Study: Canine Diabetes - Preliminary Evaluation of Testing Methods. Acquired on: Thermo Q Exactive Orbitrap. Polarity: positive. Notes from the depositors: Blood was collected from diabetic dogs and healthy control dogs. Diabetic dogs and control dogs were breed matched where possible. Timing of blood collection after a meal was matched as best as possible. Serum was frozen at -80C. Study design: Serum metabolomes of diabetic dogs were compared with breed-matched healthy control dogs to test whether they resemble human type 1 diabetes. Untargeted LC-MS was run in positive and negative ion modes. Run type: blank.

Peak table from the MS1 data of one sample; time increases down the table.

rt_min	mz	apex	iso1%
7.76	243.1823	6.8e4	-
7.76	204.1379	8.0e4	-
7.77	88.0756	3.0e5	-
7.77	102.0064	2.0e5	-
7.77	83.5168	1.7e5	-
7.78	90.5067	1.7e5	-
7.79	83.5168	1.6e5	-
7.80	82.0221	4.5e5	-
7.81	97.5144	2.6e5	-
7.82	90.5067	1.7e5	-
7.83	402.2326	9.2e4	-
7.83	79.0178	4.0e5	-
7.84	97.9913	4.6e5	-
7.84	90.5481	8.7e4	-
7.84	167.0697	6.7e4	-
7.85	432.2794	3.4e5	19
7.85	208.1325	6.6e4	-
7.85	437.2348	7.1e4	-
7.86	130.5088	2.1e5	-
7.86	82.0191	1.0e5	-
7.86	141.0438	8.9e4	-
7.87	88.5090	9.3e4	-
7.87	88.0756	3.0e5	-
7.88	82.0192	9.2e4	-
7.89	77.9984	1.1e5	-
7.89	79.0178	3.7e5	-
7.89	95.0438	2.0e5	-
7.90	104.0081	6.8e4	-
7.92	102.0621	2.0e5	-
7.93	82.0221	4.8e5	-
7.93	88.0756	3.1e5	-
7.94	83.5168	1.9e5	-
7.95	74.0964	2.1e5	-
7.97	82.0220	4.4e5	-
7.98	79.0178	3.5e5	-
7.98	102.0052	1.8e5	-
7.98	337.0883	1.1e5	-
7.98	476.3058	2.5e5	21
7.99	102.0067	2.2e5	-
8.00	73.5316	1.3e5	-
8.00	83.5168	1.7e5	-
8.00	136.1118	2.7e5	11
8.01	79.0177	3.6e5	-
8.01	199.0942	8.4e4	-
8.02	155.1174	3.9e5	9
8.02	177.0992	8.2e4	-
8.03	79.0177	3.4e5	-
8.03	83.5168	1.8e5	-
8.04	95.0437	1.8e5	-
8.05	73.5316	1.1e5	-
8.06	92.5222	4.8e5	-
8.06	79.0178	3.4e5	-
8.07	167.0327	1.9e5	-
8.07	164.5336	9.4e4	-
8.07	90.5497	9.0e4	-
8.07	91.5045	8.7e4	-
8.07	149.0230	3.9e5	-
8.07	144.0203	1.2e5	-
8.07	82.0221	5.1e5	-
8.08	77.9985	1.3e5	-
8.09	95.0438	1.8e5	-
8.11	520.3323	1.3e5	27
8.11	79.0178	3.5e5	-
8.12	82.0191	9.5e4	-
8.12	97.5337	7.0e4	-
8.13	73.5316	1.1e5	-
8.13	330.2026	7.3e4	-
8.13	211.1687	8.1e4	-
8.15	82.0221	4.9e5	-
8.15	88.5090	9.3e4	-
8.16	99.0138	2.5e5	-
8.17	88.0757	3.0e5	-
8.17	79.0178	3.0e5	-
8.17	90.0085	8.6e4	-
8.18	73.5316	1.1e5	-
8.18	83.5168	1.8e5	-
8.18	91.5045	9.3e4	-
8.19	79.0178	3.0e5	-
8.19	98.9842	2.7e5	-
8.19	90.5067	2.0e5	-
8.20	102.0064	2.7e5	-
8.20	156.0806	8.8e4	-
8.20	88.0757	3.1e5	-
8.20	83.5168	2.3e5	-
8.20	427.1854	8.4e4	-
8.21	82.0221	5.3e5	-
8.21	73.5316	1.1e5	-
8.21	564.3581	8.3e4	31
8.22	79.0178	3.1e5	-
8.22	83.5168	1.9e5	-
8.22	88.5090	9.0e4	-
8.23	170.1172	2.4e5	-
8.23	188.1277	2.4e5	-
8.23	73.5316	1.2e5	-
8.23	210.1099	7.5e4	-
8.24	154.5676	7.4e4	-
8.24	83.5168	1.7e5	-
8.24	120.0555	1.0e5	-
8.25	79.0178	3.3e5	-
8.27	74.0964	2.3e5	-
8.27	95.0438	2.1e5	-
8.27	94.5209	6.8e4	-
8.28	77.9985	1.4e5	-
8.28	203.1386	7.1e4	-
8.28	90.5067	1.9e5	-
8.29	83.5168	2.1e5	-
8.29	102.1413	6.7e4	-
8.29	102.0079	2.0e5	-
8.29	82.0221	5.2e5	-
8.30	77.9985	1.2e5	-
8.30	83.5168	2.1e5	-
8.31	88.5090	8.5e4	-
8.31	99.0138	2.3e5	-
8.32	73.5316	1.2e5	-
8.33	88.0757	3.0e5	-
8.33	82.0221	5.2e5	-
8.33	90.5496	7.2e4	-
8.34	163.0453	1.1e5	-
8.34	231.1223	1.0e5	-
8.34	83.5168	1.9e5	-
8.34	101.9254	7.0e4	-
8.35	137.1322	1.9e5	13
8.35	271.1145	6.7e4	-
8.35	82.0221	5.0e5	-
8.36	90.5067	1.9e5	-
8.37	83.5168	1.9e5	-
8.37	235.0933	1.3e5	-
8.37	123.5503	6.5e4	-
8.38	82.0191	9.3e4	-
8.38	209.1143	4.4e5	10
8.38	79.0178	2.9e5	-
8.38	151.1114	1.4e5	-
8.38	194.1149	5.1e5	-
8.38	150.1274	2.5e5	13
8.38	88.5090	8.9e4	-
8.39	73.5316	1.3e5	-
8.39	156.0806	7.8e4	-
8.40	170.0960	8.6e4	-
8.40	91.5045	8.3e4	-
8.40	172.1328	2.8e5	-
8.40	90.5066	1.9e5	-
8.40	168.1091	1.5e5	31
8.40	88.0757	3.3e5	-
8.40	140.0103	9.8e4	-
8.42	273.1664	4.8e5	13
8.42	251.1846	3.3e5	13
8.42	187.0961	8.1e4	-
8.42	197.9920	7.1e4	-
8.42	90.5067	1.8e5	-
8.44	82.0221	5.8e5	-
8.44	88.0756	3.2e5	-
8.44	77.9985	1.3e5	-
8.44	79.0177	2.6e5	-
8.44	153.5778	2.0e5	17
8.45	133.0646	2.4e5	-
8.45	142.0698	8.5e4	-
8.45	131.1065	7.3e4	-
8.45	224.1848	1.0e5	-
8.45	88.5089	9.1e4	-
8.47	83.5168	2.0e5	-
8.47	357.2346	7.1e4	-
8.48	79.0178	2.3e5	-
8.49	229.1405	4.0e5	10
8.49	207.1586	3.6e5	14
8.49	73.5316	1.4e5	-
8.49	221.6085	1.0e5	-
8.49	437.2735	7.6e4	-
8.50	91.5044	7.8e4	-
8.50	238.1136	1.2e5	-
8.50	459.2553	8.2e4	-
8.54	363.2365	1.7e5	18
8.55	83.5168	1.8e5	-
8.55	82.0190	1.1e5	-
8.55	90.5067	2.2e5	-
8.55	277.0675	6.9e4	-
8.55	185.0229	5.0e5	-
8.55	79.0178	3.4e5	-
8.56	83.5168	2.1e5	-
8.56	175.0961	2.0e5	12
8.56	168.5649	1.9e5	-
8.56	148.5533	1.1e5	-
8.56	254.0693	6.9e4	-
8.57	82.0221	5.6e5	-
8.57	88.0756	3.0e5	-
8.58	73.5316	1.4e5	-
8.58	79.0178	2.7e5	-
8.59	83.5168	2.3e5	-
8.60	79.0178	2.7e5	-
8.60	83.5168	2.2e5	-
8.61	82.0221	5.4e5	-
8.62	154.9898	5.3e5	-
8.62	73.5316	1.2e5	-
8.62	77.9985	1.2e5	-
8.62	82.5184	7.8e4	-
8.63	149.0593	6.7e4	-
8.63	130.5216	6.5e4	-
8.64	363.2366	3.0e5	23
8.64	79.0178	2.9e5	-
8.64	221.6087	1.6e5	25
8.64	83.5168	2.2e5	-
8.65	92.5223	4.4e5	-
8.66	82.0221	5.0e5	-
8.66	83.5168	2.2e5	-
8.66	149.0447	9.8e4	-
8.67	88.0756	3.2e5	-
8.67	99.0138	2.3e5	-
8.67	102.0626	2.1e5	-
8.68	212.1177	5.7e5	13
8.68	102.0067	2.6e5	-
8.68	90.5067	2.1e5	-
8.68	153.0493	9.7e4	-
8.69	212.1403	4.6e5	-
8.69	164.5583	3.9e5	16
8.69	79.0177	3.0e5	-
8.69	230.0910	1.9e5	-
8.69	147.0305	2.0e5	-
8.70	82.0221	5.2e5	-
8.70	79.0178	2.8e5	-
8.70	90.5493	7.0e4	-
8.71	221.6086	3.7e5	26
8.71	385.2187	9.6e4	-
8.72	83.5168	2.0e5	-
8.72	91.5045	9.3e4	-
8.72	88.0756	3.2e5	-
8.72	201.0957	1.3e5	25
8.72	82.0221	5.2e5	-
8.73	109.0647	8.0e4	-
8.74	73.5316	1.2e5	-
8.75	82.0221	5.5e5	-
8.75	83.5168	2.2e5	-
8.75	238.1139	1.3e5	-
8.75	102.0066	2.7e5	-
8.75	95.0438	2.6e5	-
8.76	147.0436	9.4e4	-
8.76	82.5371	3.2e5	-
8.76	145.1220	1.0e5	-
8.76	79.0178	2.7e5	-
8.76	90.5481	7.9e4	-
8.77	121.5566	2.1e5	-
8.77	167.5570	1.4e5	-
8.77	101.0961	8.4e4	-
8.77	91.5044	8.1e4	-
8.77	208.1902	3.7e5	-
8.77	130.5619	2.4e5	-
8.77	90.5067	2.1e5	-
8.77	247.0845	1.4e5	-
8.77	142.5716	1.3e5	-
8.78	84.0637	3.7e5	-
8.78	89.0597	3.6e5	-
8.78	102.0608	2.8e5	-
8.78	150.0559	7.7e4	-
8.78	142.1224	2.4e5	-
8.78	130.0860	2.1e5	-
8.78	217.1331	1.2e5	15
8.78	102.1412	8.6e4	-
8.78	88.5089	1.0e5	-
8.79	102.0625	1.9e5	-
8.79	73.5316	1.4e5	-
8.80	101.9274	7.1e4	-
8.80	82.5371	3.4e5	-
8.80	130.1223	8.5e4	-
8.82	99.0138	2.0e5	-
8.82	73.5316	1.0e5	-
8.83	79.0178	2.3e5	-
8.83	83.5168	2.2e5	-
8.83	140.0542	1.5e5	-
8.84	82.0221	5.5e5	-
8.84	88.0756	3.2e5	-
8.85	79.0177	2.2e5	-
8.85	83.5168	2.1e5	-
8.85	197.1149	1.2e5	-
8.85	82.0191	1.2e5	-
8.85	175.1325	8.0e4	-
8.86	90.5067	2.2e5	-
8.86	77.9985	1.4e5	-
8.86	202.1433	8.5e4	-
8.86	73.5316	1.5e5	-
8.87	74.0964	2.2e5	-
8.87	179.0632	3.1e5	-
8.87	88.0756	3.0e5	-
8.88	91.5044	8.5e4	-
8.88	285.1302	6.5e4	-
8.89	245.1376	2.2e5	14
8.89	171.5645	1.8e5	17
8.89	83.5168	2.0e5	-
8.90	90.5067	2.0e5	-
8.91	102.0068	3.0e5	-
8.91	95.0438	2.5e5	-
8.92	111.1164	7.2e4	-
8.92	79.0178	2.5e5	-
8.92	234.1328	1.9e5	-
8.92	169.0568	1.3e5	21
8.93	99.0138	2.4e5	-
8.93	345.2263	1.0e5	-
8.93	201.0957	8.7e4	-
8.93	271.1145	7.6e4	-
8.93	363.2364	2.3e5	25
8.93	82.0191	1.0e5	-
8.93	150.1275	9.2e4	-
8.93	235.1533	7.3e4	-
8.93	90.5065	2.1e5	-
8.93	221.6086	1.0e5	-
8.94	98.9841	2.4e5	-
8.94	257.1351	1.4e5	-
8.94	253.1766	2.4e5	13
8.94	171.0052	1.5e5	-
8.94	195.1738	1.1e5	-
8.94	83.5167	1.9e5	-
8.94	213.1842	1.6e5	18
8.95	331.2079	2.7e5	18
8.95	177.1634	9.4e4	-
8.95	309.2261	3.0e5	16
8.95	79.0177	2.4e5	-
8.95	365.1196	2.2e5	16
8.95	326.2526	1.1e5	-
8.96	90.5499	6.9e4	-
8.96	83.5168	2.1e5	-
8.97	88.0756	3.0e5	-
8.97	153.0543	2.9e5	12
8.97	90.5067	2.5e5	-
8.97	129.1272	2.0e5	-
8.97	207.0985	1.2e5	-
8.97	102.1416	8.3e4	-
8.98	82.0221	5.6e5	-
8.98	79.0177	2.5e5	-
8.99	73.5316	1.3e5	-
9.00	88.0756	3.0e5	-
9.00	363.2366	2.6e5	21
9.00	201.0955	1.3e5	-
9.01	186.0183	1.8e5	-
9.01	221.6086	4.8e5	22
9.01	74.0964	2.3e5	-
9.01	291.1945	8.8e4	-
9.01	346.2297	7.7e4	-
9.01	73.5316	1.2e5	-
9.01	385.2187	1.0e5	-
9.02	327.2157	8.9e4	-
9.02	207.1586	5.5e5	8
9.02	229.1405	3.6e5	-
9.02	146.4992	1.0e5	-
9.03	224.1850	2.6e5	15
9.03	79.0178	2.5e5	-
9.03	111.5367	4.4e5	-
9.04	82.0221	5.7e5	-
9.04	83.5168	2.3e5	-
9.05	79.0178	2.3e5	-
9.05	345.2263	3.6e5	-
9.05	102.0063	2.8e5	-
9.05	380.2634	1.7e5	-
9.06	83.5168	2.0e5	-
9.06	95.0445	2.3e5	-
9.06	177.1269	9.8e4	-
9.08	102.1415	6.6e4	-
9.09	82.5371	3.6e5	-
9.09	79.0178	2.7e5	-
9.09	73.5316	1.4e5	-
9.10	363.2365	1.8e5	21
9.10	155.5045	1.1e5	-
9.11	88.5089	9.4e4	-
9.11	83.5168	2.1e5	-
9.11	74.0964	2.1e5	-
9.12	73.5316	1.4e5	-
9.13	90.5067	2.4e5	-
9.13	79.0178	2.3e5	-
9.13	90.5499	6.6e4	-
9.13	77.9985	1.3e5	-
9.13	90.0085	9.2e4	-
9.14	82.5371	3.4e5	-
9.14	83.5168	2.0e5	-
9.15	82.0221	5.3e5	-
9.15	95.0438	2.7e5	-
9.16	88.0756	3.1e5	-
9.16	183.1376	1.6e5	-
9.16	82.0191	1.2e5	-
9.16	441.2448	7.1e4	-
9.16	168.0157	3.4e5	-
9.16	223.1300	1.2e5	-
9.17	79.0178	2.4e5	-
9.18	82.5184	8.3e4	-
9.18	102.0065	2.8e5	-
9.18	177.1269	2.5e5	-
9.18	83.5168	2.2e5	-
9.19	90.5067	2.3e5	-
9.19	199.1307	1.7e5	-
9.19	73.5316	1.3e5	-
9.19	102.0608	3.0e5	-
9.20	82.5371	3.2e5	-
9.20	90.5067	2.5e5	-
9.20	177.1479	9.0e4	-
9.20	90.5484	7.8e4	-
9.21	82.5371	3.1e5	-
9.21	269.1353	1.1e5	-
9.21	183.0721	6.6e4	-
9.22	95.0438	2.5e5	-
9.22	73.5316	1.5e5	-
9.22	91.5045	1.3e5	-
9.22	209.1161	8.8e4	-
9.22	175.5726	4.4e5	19
9.22	79.0178	2.3e5	-
9.22	83.5168	2.1e5	-
